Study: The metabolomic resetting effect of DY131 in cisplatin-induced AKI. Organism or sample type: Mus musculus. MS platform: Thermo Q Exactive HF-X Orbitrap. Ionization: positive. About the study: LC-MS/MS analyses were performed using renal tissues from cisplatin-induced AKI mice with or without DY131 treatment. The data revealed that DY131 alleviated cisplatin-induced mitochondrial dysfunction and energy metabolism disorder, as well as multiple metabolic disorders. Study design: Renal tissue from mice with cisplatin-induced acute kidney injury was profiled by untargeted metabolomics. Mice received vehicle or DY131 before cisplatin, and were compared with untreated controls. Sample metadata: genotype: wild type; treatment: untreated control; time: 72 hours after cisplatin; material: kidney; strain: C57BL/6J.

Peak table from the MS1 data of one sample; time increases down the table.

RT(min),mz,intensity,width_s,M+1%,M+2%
6.07,328.2,1.1e4,9,-,-
6.08,215.1,1.5e5,6,-,-
6.08,316.2,1.1e5,3,-,-
6.08,171.1,1.0e5,24,-,-
6.08,300.1,6.5e4,4,-,-
6.08,95.1,6.0e4,29,-,-
6.08,213.1,5.2e4,9,-,-
6.08,295.1,4.8e4,5,-,-
6.08,81.0,4.3e4,13,-,-
6.08,225.2,4.3e4,6,-,-
6.08,180.1,2.3e4,23,-,-
6.08,210.2,1.7e4,10,-,-
6.10,260.1,1.8e5,4,-,-
6.10,207.1,1.0e5,4,-,-
6.10,469.1,1.0e5,4,-,-
6.10,243.1,7.5e4,5,-,-
6.10,297.1,6.4e4,5,-,-
6.10,138.1,4.2e4,5,-,-
6.10,281.1,4.1e4,13,-,-
6.11,257.1,2.7e5,5,-,-
6.11,131.1,2.6e5,5,-,-
6.11,161.1,2.3e5,3,-,-
6.11,262.1,1.1e5,7,-,-
6.11,288.3,7.2e4,5,-,-
6.13,192.1,2.7e5,6,-,-
6.13,173.1,2.2e5,3,-,-
6.13,86.1,2.0e5,5,-,-
6.13,291.0,1.3e5,3,-,-
6.17,380.0,3.4e5,5,-,-
6.17,650.0,2.1e5,4,-,-
6.17,404.0,2.0e5,4,-,-
6.19,285.0,3.3e5,5,-,-
6.19,668.9,3.0e5,4,-,-
6.19,391.0,2.4e5,5,-,-
6.20,520.9,3.1e5,4,-,-
6.20,586.9,2.8e5,4,-,-
6.20,615.9,2.0e5,4,-,-
6.20,108.0,1.3e5,16,-,-
6.22,422.9,3.4e5,5,-,-
6.22,356.9,2.9e5,5,-,-
6.23,340.9,3.3e5,3,-,-
6.25,103.0,3.1e5,5,-,-
6.25,202.0,1.5e5,3,-,-
6.26,192.1,1.1e5,4,-,-
6.26,74.1,9.1e4,10,-,-
6.28,198.1,2.2e5,4,-,-
6.28,241.1,6.4e4,5,-,-
6.30,274.2,6.4e4,3,-,-
6.31,245.1,2.6e5,6,-,-
6.31,190.1,1.8e5,5,-,-
6.31,340.9,4.1e4,5,-,-
6.31,155.1,4.0e4,4,-,-
6.33,86.1,1.8e5,6,-,-
6.33,227.1,1.1e5,5,-,-
6.33,237.2,6.7e4,7,-,-
6.33,256.3,6.3e4,6,-,-
6.33,187.1,5.1e4,11,-,-
6.33,142.1,4.1e4,25,-,-
6.34,261.1,2.6e5,5,-,-
6.34,165.0,2.1e5,7,-,-
6.34,234.1,1.2e5,4,-,-
6.34,226.2,8.6e4,16,-,-
6.34,201.1,5.2e4,4,-,-
6.34,143.1,5.1e4,7,-,-
6.34,288.3,4.4e4,7,-,-
6.34,109.1,3.9e4,16,-,-
6.34,322.1,2.8e4,14,-,-
6.36,222.1,2.3e5,98,-,-
6.36,87.1,2.1e5,8,-,-
6.36,141.1,1.7e5,21,-,-
6.36,126.1,1.0e5,32,-,-
6.36,362.2,5.6e4,7,-,-
6.36,225.2,5.2e4,10,-,-
6.37,260.1,6.8e4,8,-,-
6.37,161.1,3.0e4,13,-,-
6.39,199.1,2.3e5,7,-,-
6.39,267.1,9.5e4,4,-,-
6.39,159.1,4.9e4,25,-,-
6.39,178.1,3.5e4,11,-,-
6.39,183.1,3.2e4,18,-,-
6.39,298.1,2.6e4,10,-,-
6.40,176.1,3.3e5,6,-,-
6.40,243.1,2.2e5,6,-,-
6.40,197.1,1.9e5,8,-,-
6.40,213.1,9.9e4,11,-,-
6.40,139.0,8.4e4,4,-,-
6.40,227.1,7.8e4,6,-,-
6.40,234.1,6.5e4,7,-,-
6.40,430.2,5.5e4,10,-,-
6.40,294.0,4.9e4,6,-,-
6.40,180.1,2.9e4,14,-,-
6.40,291.1,2.4e4,9,-,-
6.42,508.3,1.8e5,4,-,-
6.42,278.1,1.7e5,6,-,-
6.42,156.1,1.5e5,8,-,-
6.42,302.1,5.2e4,6,-,-
6.42,223.0,3.8e4,13,-,-
6.42,386.1,3.3e4,11,-,-
6.42,195.1,2.1e4,13,-,-
6.42,179.1,1.7e4,12,-,-
6.44,289.2,1.4e5,4,-,-
6.44,168.1,1.2e5,8,-,-
6.44,359.1,1.1e5,8,-,-
6.44,182.1,9.4e4,10,-,-
6.44,80.0,5.7e4,29,-,-
6.45,246.1,2.9e5,7,-,-
6.45,365.1,1.6e5,4,-,-
6.45,237.2,6.4e4,13,-,-
6.45,143.1,5.6e4,6,-,-
6.45,173.1,5.5e4,22,-,-
6.45,375.1,5.0e4,12,-,-
6.45,139.1,4.4e4,18,-,-
6.45,297.1,3.8e4,15,-,-
6.45,314.2,3.8e4,5,-,-
6.45,82.0,2.0e4,15,-,-
6.45,304.1,1.9e4,7,-,-
6.47,230.1,2.4e5,4,-,-
6.47,165.1,2.3e5,90,-,-
6.47,279.1,1.8e5,5,-,-
6.47,280.1,1.7e5,5,14,-
6.47,288.1,1.3e5,6,-,-
6.47,140.1,5.6e4,23,-,-
6.47,224.1,3.1e4,10,-,-
6.47,181.2,3.0e4,8,-,-
6.47,158.1,2.6e4,23,-,-
6.47,250.1,2.1e4,8,-,-
6.48,220.1,2.6e5,4,-,-
6.48,150.0,1.2e5,8,-,-
6.48,214.0,7.6e4,14,-,-
6.50,188.0,1.6e5,5,-,-
6.50,422.1,1.1e5,5,-,-
6.50,260.1,8.2e4,7,-,-
6.50,215.1,6.4e4,5,-,-
6.50,194.2,5.2e4,27,-,-
6.50,138.1,4.3e4,7,-,-
6.51,204.1,6.9e4,4,-,-
6.51,257.1,5.7e4,13,-,-
6.51,256.3,5.4e4,14,-,-
6.53,206.1,9.2e4,26,-,-
6.56,95.1,1.1e5,22,-,-
6.56,203.1,9.0e4,4,-,-
6.56,310.1,6.8e4,6,-,-
6.58,258.1,2.1e5,4,-,-
6.58,231.2,2.1e5,5,-,-
6.58,316.2,2.1e5,6,-,-
6.58,207.0,1.2e5,6,-,-
6.58,273.1,7.8e4,3,-,-
6.58,332.1,4.4e4,4,-,-
6.59,236.1,3.0e5,5,-,-
6.59,145.1,1.8e5,5,-,-
6.59,359.1,1.6e5,8,-,-
6.59,151.0,1.4e5,6,-,-
6.59,214.1,1.4e5,11,-,-
6.59,152.1,1.1e5,18,-,-
6.59,527.1,6.6e4,4,-,-
6.59,315.1,5.8e4,7,-,-
6.59,331.1,5.0e4,8,-,-
6.59,353.1,3.8e4,6,-,-
6.61,246.2,8.7e4,5,-,-
6.61,213.1,7.0e4,14,-,-
6.62,270.1,1.2e5,8,-,-
6.62,288.2,5.9e4,10,-,-
6.62,211.1,2.4e4,9,-,-
6.64,200.1,2.3e5,8,-,-
6.64,314.2,8.0e4,6,-,-
6.65,275.2,3.4e5,6,-,-
6.65,205.1,2.9e5,6,-,-
6.65,247.1,1.7e5,6,-,-
6.65,187.1,1.6e5,9,-,-
6.65,307.0,4.2e4,11,-,-
6.65,402.1,2.7e4,5,-,-
6.67,177.0,1.4e5,6,-,-
6.67,155.1,9.3e4,6,-,-
6.69,341.1,2.7e5,6,-,-
6.69,116.1,1.9e5,32,-,-
6.69,218.1,1.9e5,5,-,-
6.69,141.1,1.6e5,83,-,-
6.69,175.1,1.5e5,4,-,-
6.69,302.2,1.2e5,3,-,-
6.69,288.3,6.9e4,4,-,-
6.69,202.1,6.1e4,10,-,-
6.69,143.1,5.1e4,12,-,-
6.69,363.1,4.6e4,6,-,-
6.70,115.1,1.6e5,27,-,-
6.70,97.1,1.3e5,34,-,-
6.70,157.1,1.0e5,25,-,-
6.70,113.1,7.7e4,26,-,-
6.70,237.2,5.1e4,8,-,-
6.70,239.1,4.1e4,9,-,-
6.72,228.1,3.3e5,18,-,-
6.72,127.1,1.8e5,4,-,-
6.72,186.1,1.3e5,3,-,-
6.72,311.1,1.1e5,4,-,-
6.72,153.0,9.7e4,6,-,-
6.78,99.0,3.5e5,5,-,-
6.78,166.0,3.0e5,7,-,-
6.78,240.1,2.3e5,5,-,-
6.79,86.1,3.5e5,6,-,-
6.79,140.0,3.0e5,5,-,-
6.79,501.2,2.5e5,5,-,-
6.79,89.1,7.6e4,34,-,-
6.81,208.2,3.1e5,44,-,-
6.82,129.1,1.2e5,8,-,-
6.84,302.2,2.4e5,3,-,-
6.84,173.1,2.2e5,6,-,-
6.84,283.0,2.0e5,4,-,-
6.84,127.1,8.6e4,4,-,-
6.84,228.1,7.8e4,6,-,-
6.84,386.1,7.3e4,6,-,-
6.85,155.0,2.0e5,4,-,-
6.85,334.2,1.5e5,3,-,-
6.85,269.1,1.4e5,4,-,-
6.87,235.1,3.3e5,7,-,-
6.87,175.1,3.3e5,5,-,-
6.87,329.2,5.3e4,4,-,-
6.88,214.1,1.4e5,6,-,-
6.88,275.1,1.3e5,6,-,-
6.88,273.2,9.4e4,4,-,-
6.88,115.1,9.2e4,17,-,-
6.88,269.1,8.9e4,4,-,-
6.88,153.1,8.3e4,7,-,-
6.88,152.1,7.8e4,7,-,-
6.88,194.1,7.5e4,14,-,-
6.88,350.1,6.9e4,4,-,-
6.88,183.1,2.2e4,5,-,-
6.90,332.2,3.4e5,4,-,-
6.90,361.2,2.7e5,4,-,-
6.90,113.1,2.4e5,6,-,-
6.90,254.0,1.9e5,4,-,-
6.90,200.1,1.4e5,8,-,-
6.90,375.2,5.8e4,4,-,-
6.90,215.1,5.5e4,4,-,-
6.90,205.1,5.3e4,5,-,-
6.90,231.1,5.0e4,6,-,-
6.90,180.1,4.2e4,4,-,-
6.90,272.1,4.1e4,6,-,-
6.90,167.1,3.4e4,5,-,-
6.90,181.2,2.5e4,4,-,-
6.92,232.1,1.5e5,7,-,-
6.92,242.1,1.2e5,5,-,-
6.92,303.2,8.8e4,5,-,-
6.92,439.1,5.4e4,4,-,-
6.92,246.1,5.2e4,17,-,-
6.92,307.1,4.8e4,13,-,-
6.92,164.1,4.5e4,4,-,-
6.93,186.1,2.9e5,4,-,-
6.93,288.1,2.5e5,6,-,-
6.93,201.0,7.2e4,4,-,-
6.96,310.2,4.9e4,7,-,-
6.98,192.0,2.7e5,6,-,-
6.98,261.1,2.4e5,6,-,-
6.98,333.1,2.2e5,5,-,-
6.98,89.1,1.7e5,5,-,-
6.98,317.2,1.1e5,6,-,-
6.98,617.1,1.0e5,4,-,-
6.98,239.1,1.0e5,6,-,-
6.98,80.0,9.1e4,7,-,-
6.99,808.1,2.8e5,4,-,-
6.99,348.1,2.3e5,4,-,-
6.99,402.2,1.2e5,5,-,-
6.99,300.2,8.9e4,5,-,-
6.99,370.2,7.2e4,5,-,-
6.99,117.1,6.3e4,14,-,-
6.99,139.1,5.8e4,36,-,-
7.01,225.2,1.8e5,35,-,-
7.01,288.3,1.1e5,26,-,-
7.01,325.1,9.4e4,7,-,-
7.01,339.1,7.4e4,6,-,-
7.01,249.1,7.1e4,6,-,-
7.02,208.2,2.4e5,9,-,-
7.02,224.1,1.1e5,5,-,-
7.02,405.2,8.0e4,5,-,-
7.02,357.2,4.3e4,4,-,-
7.04,485.1,1.7e5,4,-,-
7.04,388.2,1.0e5,4,-,-
7.04,283.1,9.4e4,10,-,-
7.04,374.1,6.3e4,3,34,-
7.04,296.1,4.6e4,6,-,-
7.04,272.1,4.6e4,4,-,-
7.04,211.1,3.7e4,7,-,-
7.05,143.1,3.1e5,6,-,-
7.05,343.2,2.4e5,7,-,-
7.05,365.1,1.1e5,9,-,-
7.05,381.1,6.0e4,5,-,-
7.05,473.2,4.7e4,6,-,-
7.07,334.2,1.9e5,5,-,-
7.07,167.1,3.0e4,70,-,-
7.08,615.3,1.4e5,4,-,-
7.08,314.2,1.2e5,7,-,-
7.08,358.1,6.1e4,4,-,-
7.08,324.1,2.4e4,4,-,-
7.10,285.1,3.2e5,4,-,-
7.10,439.1,2.4e5,4,-,-
7.10,376.2,1.6e5,4,-,-
7.10,302.1,1.1e5,6,-,-
7.10,572.1,1.1e5,4,-,-
7.10,275.1,1.0e5,9,-,-
7.10,289.1,6.8e4,3,-,-
7.10,305.0,6.5e4,7,-,-
7.10,173.1,4.6e4,8,-,-
7.10,327.0,2.8e4,7,-,-
7.10,254.0,2.7e4,7,-,-
7.12,157.1,2.8e5,22,17,-
7.12,161.1,1.5e5,5,-,-
7.12,95.1,1.0e5,59,-,-
7.12,153.1,7.5e4,13,-,-
7.12,231.1,6.3e4,4,-,-
7.12,345.1,4.8e4,7,-,-
7.12,310.2,4.6e4,12,-,-
7.12,183.1,2.2e4,21,-,-
7.13,303.1,2.1e5,4,-,-
7.13,260.2,2.0e5,5,-,-
7.13,289.2,2.0e5,6,-,-
7.13,317.2,7.9e4,4,-,-
7.13,273.1,2.4e4,14,-,-
7.13,432.2,1.7e4,7,-,-
7.15,184.1,3.4e5,5,21,-
7.15,264.1,2.9e5,4,-,-
7.15,320.1,1.5e5,4,-,-
7.15,383.2,8.6e4,5,-,-
7.15,221.1,8.1e4,7,-,-
7.15,300.2,7.7e4,6,-,-
7.15,256.3,6.5e4,43,-,-
7.15,359.2,5.5e4,5,-,-
7.15,401.2,4.9e4,7,-,-
7.15,292.1,4.8e4,6,-,-
7.15,214.1,1.9e4,10,-,-
7.16,245.1,9.6e4,5,-,-
7.16,237.2,7.0e4,30,-,-
7.16,218.1,6.3e4,7,-,-
7.18,98.1,2.8e5,5,-,-
7.18,326.1,2.0e5,5,18,-
7.18,299.1,1.3e5,5,-,-
7.18,320.2,1.2e5,4,-,-
7.18,342.1,8.4e4,4,-,-
7.18,618.1,7.7e4,5,-,-
7.18,93.0,4.0e4,26,-,-
7.18,498.1,2.4e4,7,-,-
7.19,189.1,1.4e5,6,-,-
7.19,263.1,1.1e5,4,-,-
7.19,352.1,2.9e4,10,-,-
7.21,301.1,3.2e5,7,-,-
7.21,206.1,3.1e5,5,-,-
7.21,290.2,2.6e5,5,-,-
7.21,492.0,1.2e5,5,-,-
7.21,370.2,5.2e4,3,-,-
7.21,510.0,5.1e4,4,-,-
7.21,188.1,4.4e4,5,-,-
7.21,232.1,4.4e4,6,-,-
7.21,209.2,4.3e4,8,-,-
7.21,341.2,2.9e4,13,-,-
7.21,181.2,2.9e4,34,-,-
7.22,97.1,3.3e5,42,-,-
7.22,266.1,9.5e4,7,-,-
7.22,284.2,7.2e4,18,-,-
7.22,354.2,2.9e4,13,-,-
7.22,332.1,2.7e4,5,-,-
7.22,197.1,2.6e4,22,-,-
7.24,318.2,1.0e5,5,-,-
7.24,255.1,4.0e4,18,-,-
7.26,200.0,2.8e5,5,-,-
7.26,270.1,7.1e4,6,-,-
7.26,783.2,4.0e4,4,-,-
7.26,316.1,3.6e4,5,-,-
7.26,212.2,3.6e4,10,-,-
7.27,428.0,2.1e5,5,-,-
7.27,213.1,1.6e5,12,21,-
7.27,164.1,1.3e5,16,-,-
7.27,217.0,1.2e5,15,-,-
7.27,273.2,1.1e5,6,-,-
7.27,285.1,1.1e5,5,-,-
7.27,545.1,1.1e5,4,-,-
7.27,544.1,9.8e4,5,-,-
7.27,314.1,7.5e4,4,-,-
7.27,601.3,6.9e4,4,-,-
7.27,289.1,5.9e4,6,-,-
7.27,218.1,5.6e4,5,-,-
7.27,189.1,4.4e4,6,-,-
7.27,839.1,4.0e4,6,36,-
7.29,344.1,3.3e5,4,21,-
7.29,350.2,3.2e5,5,-,-
7.29,388.2,1.7e5,4,28,-
7.29,235.1,8.1e4,6,-,-
7.29,298.1,5.2e4,5,-,-
7.29,366.1,1.6e4,5,-,-
7.30,83.1,2.4e5,70,-,-
7.30,411.2,2.0e4,4,-,-
7.30,312.2,1.9e4,8,-,-
7.32,276.1,2.0e5,4,-,-
7.32,249.1,1.7e5,8,-,-
7.32,319.1,1.2e5,4,-,-
7.32,454.2,8.7e4,5,-,-
7.32,291.1,6.6e4,5,-,-
7.32,332.2,6.3e4,8,-,-
7.32,272.1,4.8e4,18,-,-
7.32,300.2,2.3e4,5,-,-
7.32,330.1,2.1e4,7,-,-
7.33,309.1,2.2e5,6,-,-
7.33,331.1,9.8e4,8,-,-
7.33,204.1,9.7e4,7,-,-
